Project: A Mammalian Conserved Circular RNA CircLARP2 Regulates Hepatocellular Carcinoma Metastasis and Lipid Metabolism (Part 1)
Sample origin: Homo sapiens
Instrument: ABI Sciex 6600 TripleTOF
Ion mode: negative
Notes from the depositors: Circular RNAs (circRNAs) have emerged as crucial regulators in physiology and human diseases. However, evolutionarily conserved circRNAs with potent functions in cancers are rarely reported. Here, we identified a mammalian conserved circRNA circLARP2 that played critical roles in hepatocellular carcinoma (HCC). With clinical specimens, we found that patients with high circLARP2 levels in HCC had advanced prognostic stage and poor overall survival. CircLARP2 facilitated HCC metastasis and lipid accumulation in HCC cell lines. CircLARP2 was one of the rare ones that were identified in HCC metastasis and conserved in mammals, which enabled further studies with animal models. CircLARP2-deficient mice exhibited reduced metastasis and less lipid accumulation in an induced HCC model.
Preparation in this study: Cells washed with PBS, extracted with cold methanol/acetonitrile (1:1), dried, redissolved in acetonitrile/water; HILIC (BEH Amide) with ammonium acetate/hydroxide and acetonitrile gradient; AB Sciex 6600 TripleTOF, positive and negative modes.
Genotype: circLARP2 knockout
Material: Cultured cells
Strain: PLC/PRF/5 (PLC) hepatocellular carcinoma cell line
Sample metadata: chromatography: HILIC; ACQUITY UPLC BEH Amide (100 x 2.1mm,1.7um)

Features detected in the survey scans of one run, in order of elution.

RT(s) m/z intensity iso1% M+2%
57 351.1369 1.4e3 - -
57 151.0388 1.2e3 - -
57 201.1134 1.2e3 - -
58 277.1424 6.2e3 - -
58 309.1705 4.1e3 - -
58 265.1481 3.2e3 - -
58 395.0838 1.8e3 - -
58 378.1503 1.7e3 - -
58 393.1169 1.4e3 38 -
58 192.1177 1.2e3 - -
58 277.0176 8.5e3 - -
58 445.2195 8.4e3 32 -
58 457.9590 2.8e3 - -
58 207.1386 1.5e3 - -
58 253.1425 1.2e3 - -
59 180.8401 5.0e3 - -
59 178.8437 4.7e3 - -
59 134.8942 2.2e3 - -
59 235.1323 2.0e3 - -
59 397.0844 1.5e3 - -
59 165.8925 1.5e3 - -
59 199.1333 1.5e3 - -
59 177.0914 1.2e3 - -
60 180.8312 4.0e3 - -
60 185.1161 1.4e3 - -
61 373.0996 4.6e3 33 81
61 184.8223 4.5e3 - -
61 211.0606 3.2e3 - -
61 372.0622 2.9e3 - -
61 158.1265 2.1e3 - -
61 185.0117 1.2e3 - -
61 182.8236 7.9e3 - -
61 168.1021 1.9e3 - -
62 309.1724 3.5e3 - -
62 115.0747 1.6e3 - -
62 485.1348 1.4e3 - -
62 401.0310 1.3e3 - -
62 140.9859 1.3e3 - -
62 742.5328 1.2e3 - -
62 122.9775 1.1e3 - -
63 282.1038 2.9e3 - -
63 129.5870 2.7e3 - -
63 250.1419 1.2e3 - -
64 163.8953 1.6e3 - -
64 289.0999 1.5e3 - -
64 188.1096 1.5e3 - -
65 287.1363 1.4e3 - -
65 187.0430 2.7e3 17 -
66 192.0507 4.3e3 - -
66 267.0882 3.2e3 - -
67 148.0396 3.2e3 - -
67 265.1447 2.8e3 - -
67 357.0505 2.4e3 - -
67 185.1193 1.7e3 - -
67 227.2043 1.2e3 - -
68 183.0639 3.3e3 - -
68 470.9297 3.1e3 - -
68 188.1098 2.7e3 - -
68 527.0816 2.3e3 - -
68 143.0710 1.2e3 - -
69 558.8639 1.5e3 - -
69 472.9305 3.6e3 25 -
69 458.9546 1.7e3 - -
69 160.8404 1.4e3 - -
69 372.0591 1.2e3 - -
70 470.9349 2.5e3 - -
71 745.0617 2.3e3 - -
71 184.0684 1.6e3 - -
71 369.0434 1.4e3 - -
71 558.8601 1.3e3 - -
71 356.0528 7.4e3 - -
71 413.0093 1.2e3 - -
72 192.0480 6.0e3 - -
72 376.0318 4.3e3 - -
72 135.9706 3.8e3 - -
72 78.6775 1.8e3 - -
72 185.1180 1.4e3 - -
72 160.8425 1.3e3 - -
73 411.0098 3.9e3 - -
73 457.9563 3.8e3 - -
73 731.0805 3.1e3 - -
73 125.0348 2.4e3 - -
73 157.0878 1.2e3 - -
74 351.9460 3.7e3 - -
74 357.1009 3.5e3 25 -
74 297.0743 2.2e3 - -
74 232.9641 1.7e3 - -
74 377.0327 1.6e3 - -
74 177.0909 1.2e3 - -
74 378.0727 1.0e3 - -
74 505.0894 7.8e3 - -
74 116.0427 5.5e3 - -
74 131.0596 5.2e3 - -
74 233.1532 2.7e3 - -
74 159.0629 2.7e3 - -
74 114.9339 2.0e3 - -
74 221.1543 2.0e3 - -
75 211.0578 3.6e3 - -
75 187.0397 3.6e3 - -
75 200.0022 1.3e3 - -
75 185.0138 1.1e3 - -
75 271.2275 1.1e3 - -
75 287.1399 2.6e3 - -
75 289.1059 1.5e3 - -
75 135.9743 3.1e3 - -
75 751.0710 2.0e3 - -
75 732.0878 1.2e3 28 -
75 139.0788 1.1e3 - -
75 232.9600 1.1e3 - -
76 199.9989 1.8e3 - -
76 253.0714 1.4e3 - -
76 746.0693 1.3e3 - -
76 732.0985 1.1e3 34 -
77 491.0783 2.2e3 - -
77 230.9607 1.8e3 - -
77 333.0930 1.5e3 - -
77 157.0847 1.3e3 - -
77 452.9736 1.3e3 - -
77 117.0464 1.2e3 - -
77 521.0655 1.1e3 - -
77 209.1536 1.0e3 - -
77 157.1225 9.3e3 - -
77 277.0188 3.9e3 14 -
77 188.1134 2.3e3 - -
77 453.9970 1.5e3 - -
77 213.0484 1.4e3 - -
77 401.0303 1.2e3 - -
77 268.0917 1.1e3 - -
77 165.8945 2.2e3 - -
77 149.0231 1.4e3 - -
77 767.0501 1.1e3 62 -
78 267.0841 9.0e3 16 -
78 144.0430 2.2e3 - -
78 297.0708 1.9e3 - -
78 528.0776 1.3e3 - -
78 403.0515 1.2e3 - -
79 128.6574 3.6e3 11 -
79 214.0313 2.7e3 - -
79 250.1439 1.7e3 - -
79 183.0027 1.2e3 - -
79 145.0483 1.1e3 - -
79 85.0654 3.9e3 - -
79 433.1448 2.5e3 29 -
79 543.0462 1.2e3 - -
79 119.9753 1.1e3 - -
80 211.0563 3.5e3 - -
80 485.1347 1.7e3 40 -
80 352.0371 1.6e3 - -
80 289.1006 1.6e3 - -
80 298.1350 1.3e3 - -
80 189.0148 1.1e3 - -
81 87.0449 3.3e3 - -
81 187.0136 2.8e3 - -
81 412.0077 2.1e3 - -
81 377.0292 1.8e3 - -
81 163.0448 1.5e3 - -
82 199.1678 1.4e3 - -
82 482.3013 1.3e3 - -
83 731.0886 2.7e3 - -
83 288.1432 1.1e3 - -
83 527.0733 2.8e3 - -
83 507.0949 1.2e3 - -
84 171.1023 6.2e3 - -
84 171.1380 5.6e3 - -
84 263.0643 3.3e3 - -
84 135.9746 2.4e3 - -
84 146.0245 2.3e3 - -
84 371.0567 2.0e3 - -
84 432.9881 1.6e3 - -
84 117.9277 1.6e3 - -
84 141.0178 1.6e3 - -
84 392.0000 1.3e3 - -
84 666.0588 1.1e3 - -
84 773.0653 1.0e3 - -
85 505.0939 8.3e3 - -
85 183.1019 1.0e3 - -
85 250.1478 1.7e3 - -
85 188.1095 1.5e3 - -
85 225.0540 1.2e3 - -
85 457.9653 1.1e3 - -
86 187.0455 2.3e3 - -
86 188.0393 1.6e3 - -
86 136.0402 1.5e3 - -
86 501.2122 1.5e3 - -
86 419.1298 1.1e3 - -
86 748.5335 1.1e3 - -
86 214.0317 2.9e3 - -
86 440.0294 1.3e3 - -
86 309.1717 1.1e3 - -
87 751.0823 2.4e3 - -
87 745.0675 2.2e3 - -
87 460.0065 1.7e3 - -
87 172.9919 1.6e3 - -
87 68.9969 1.3e3 - -
87 418.0706 1.3e3 - -
87 213.0532 1.3e3 - -
87 357.1030 3.1e3 - -
87 149.0597 1.4e3 - -
87 452.9767 1.3e3 - -
87 403.0514 1.1e3 - -
87 277.1461 1.1e3 - -
88 187.0147 2.3e3 - -
88 152.0347 2.0e3 - -
88 357.0553 1.5e3 - -
88 732.0906 1.4e3 - -
88 163.0385 1.1e3 - -
88 506.0966 3.6e3 - -
88 248.9714 3.4e3 - -
88 135.9709 3.3e3 - -
88 211.0566 3.1e3 - -
88 187.0415 2.9e3 - -
88 146.9655 2.5e3 - -
88 498.2897 1.7e3 - -
88 151.0378 1.0e3 - -
89 287.1405 4.0e3 - -
89 296.0830 3.9e3 - -
89 257.0782 1.9e3 - -
89 366.1206 1.5e3 - -
89 716.5256 1.3e3 - -
89 521.0659 1.1e3 - -
89 730.0894 7.5e3 45 -
89 183.1386 2.8e3 - -
89 491.0812 2.7e3 - -
89 747.0655 1.3e3 - -
89 239.0649 1.3e3 - -
90 391.0065 4.8e3 - -
90 159.0649 3.5e3 9 -
90 71.0518 1.6e3 - -
90 293.1408 1.2e3 - -
91 731.0844 3.7e3 - -
91 334.0575 1.7e3 - -
91 158.1272 1.4e3 - -
91 236.1039 1.4e3 - -
91 742.5408 1.4e3 - -
91 403.0442 1.1e3 - -
91 293.1803 4.0e3 - -
91 745.0589 2.7e3 44 26
91 454.0014 2.6e3 - -
91 167.0507 1.2e3 - -
91 492.0799 1.1e3 - -
91 356.1074 1.7e3 - -
91 250.1421 1.6e3 - -
91 221.0823 1.0e3 - -
92 351.9437 3.7e3 - -
92 211.0584 3.1e3 - -
92 752.0735 2.4e3 - -
92 155.0642 2.2e3 - -
92 200.0012 1.8e3 - -
92 460.0118 1.3e3 - -
92 352.0451 1.1e3 - -
92 369.0395 1.1e3 - -
92 819.6087 1.1e3 - -
93 392.0114 1.3e3 - -
93 215.1659 1.2e3 - -
93 172.1392 1.2e3 - -
93 485.1421 1.1e3 - -
94 491.0790 3.9e3 - -
94 751.0694 2.8e3 - -
94 233.1544 2.6e3 18 -
94 412.0113 2.4e3 - -
94 297.0878 1.8e3 - -
94 744.5572 1.4e3 - -
94 369.0475 1.1e3 - -
95 114.9341 1.9e3 - -
95 885.5524 1.2e3 - -
95 448.9608 1.0e3 - -
95 413.0021 4.1e3 17 -
95 731.0954 2.5e3 - -
95 122.9748 2.0e3 - -
95 117.0440 1.4e3 - -
96 171.1384 6.6e3 - -
96 139.0752 2.5e3 - -
96 141.0144 1.5e3 - -
96 529.0318 1.4e3 - -
96 767.0437 1.4e3 - -
97 353.9244 2.3e3 - -
97 457.0312 1.6e3 - -
97 333.0652 1.3e3 - -
97 87.0461 1.1e3 - -
97 376.0312 6.4e3 - -
97 134.8944 3.6e3 - -
97 170.9958 1.5e3 - -
97 197.0412 1.5e3 - -
98 411.0050 9.1e3 - -
98 391.0047 5.8e3 33 -
98 135.9698 3.7e3 - -
98 248.0804 2.2e3 - -
98 265.1462 2.1e3 - -
98 268.0902 1.9e3 - -
98 288.1445 1.7e3 - -
98 485.1324 1.6e3 - -
98 184.0671 1.3e3 - -
98 146.0230 1.3e3 - -
98 415.0933 1.2e3 - -
98 122.0313 1.1e3 - -
99 332.0596 8.1e3 - -
99 432.9859 2.4e3 34 -
99 744.5589 2.1e3 - -
99 666.0663 1.2e3 48 -
99 356.0542 6.2e3 - -
99 255.2296 4.9e3 - -
99 220.1443 2.0e3 - -
99 99.0108 1.8e3 - -
99 213.0151 1.2e3 - -
99 378.0331 1.1e3 - -
100 183.0650 6.5e3 - -
100 356.1002 3.8e3 - -
100 157.0854 2.6e3 - -
100 214.0313 1.4e3 - -
100 145.0519 1.3e3 - -
100 393.0065 1.2e3 - -
100 227.2020 1.1e3 - -
100 201.1476 1.1e3 - -
100 335.0534 1.0e3 - -
100 116.0426 6.0e3 - -
100 159.0644 3.5e3 - -
100 491.0731 3.3e3 - -
100 169.0706 3.2e3 - -
100 334.0556 3.0e3 - -
100 71.0496 2.2e3 - -
100 513.0590 2.1e3 31 -
100 107.0369 1.4e3 - -
100 447.1192 1.3e3 - -
100 426.9805 1.3e3 - -
100 256.2364 1.0e3 - -
100 666.0567 1.0e3 57 -
100 122.0606 3.5e3 - -
100 293.1766 1.7e3 - -
100 241.0746 1.5e3 - -
100 146.0258 1.3e3 - -
101 482.2920 1.1e3 - -
102 746.5142 2.8e3 - -
102 457.0374 1.6e3 - -
102 211.0357 1.5e3 - -
102 147.0281 1.5e3 - -
102 260.0584 1.4e3 - -
102 284.0886 1.3e3 - -
102 200.0158 1.2e3 - -
102 283.0792 1.2e3 - -
103 172.9923 3.3e3 - -
103 211.0570 1.6e3 - -
103 527.0767 1.4e3 - -
103 731.0963 1.0e3 - -
103 151.0588 2.5e3 - -
103 219.1743 2.2e3 - -
103 199.1721 1.8e3 - -
103 283.2598 1.7e3 27 -
104 265.1511 1.5e3 - -
104 193.0502 1.1e3 - -
105 135.0446 4.4e3 - -
105 89.0238 1.8e3 - -
105 283.2639 1.7e3 - -
105 341.0815 1.5e3 - -
105 748.5206 1.4e3 - -
105 357.0477 1.1e3 - -
105 148.0397 5.3e3 - -
105 220.1459 1.2e3 - -
106 180.0332 4.5e3 - -
106 143.1071 4.1e3 - -
106 293.1387 2.5e3 - -
106 250.1430 1.8e3 - -
106 169.0973 1.4e3 - -
106 227.1983 1.2e3 - -
107 408.2597 1.2e3 - -
107 169.0689 3.7e3 - -
107 172.9895 3.0e3 - -
107 747.5187 1.8e3 - -
107 122.9742 1.6e3 - -
107 214.0299 1.2e3 - -
107 62.9847 1.1e3 - -
107 482.2969 1.1e3 40 -
107 136.0443 1.0e3 - -
108 149.0236 2.3e3 - -
109 138.0551 5.5e3 9 -
109 255.2334 3.0e3 - -
109 253.0683 2.4e3 - -
109 199.1692 2.3e3 - -
110 816.5723 1.8e3 - -
110 187.1321 1.5e3 - -
110 722.5150 1.4e3 - -
110 96.9595 1.4e3 - -
110 501.2145 1.2e3 - -
110 164.0330 1.1e3 - -
111 128.0511 1.7e3 - -
112 145.0490 1.4e3 - -
112 136.0404 1.0e3 - -
113 144.0448 2.6e3 - -
113 227.0684 1.9e3 - -
114 146.9656 2.6e3 - -
114 218.0671 2.3e3 - -
114 183.1380 2.1e3 - -
114 185.1529 1.9e3 - -
114 196.0119 1.3e3 - -
114 503.1434 1.2e3 - -
114 264.1561 1.2e3 - -
114 517.1658 1.0e3 - -
115 130.0653 3.9e3 - -
115 180.0321 3.8e3 - -
115 447.1199 1.7e3 - -
115 155.0615 1.6e3 - -
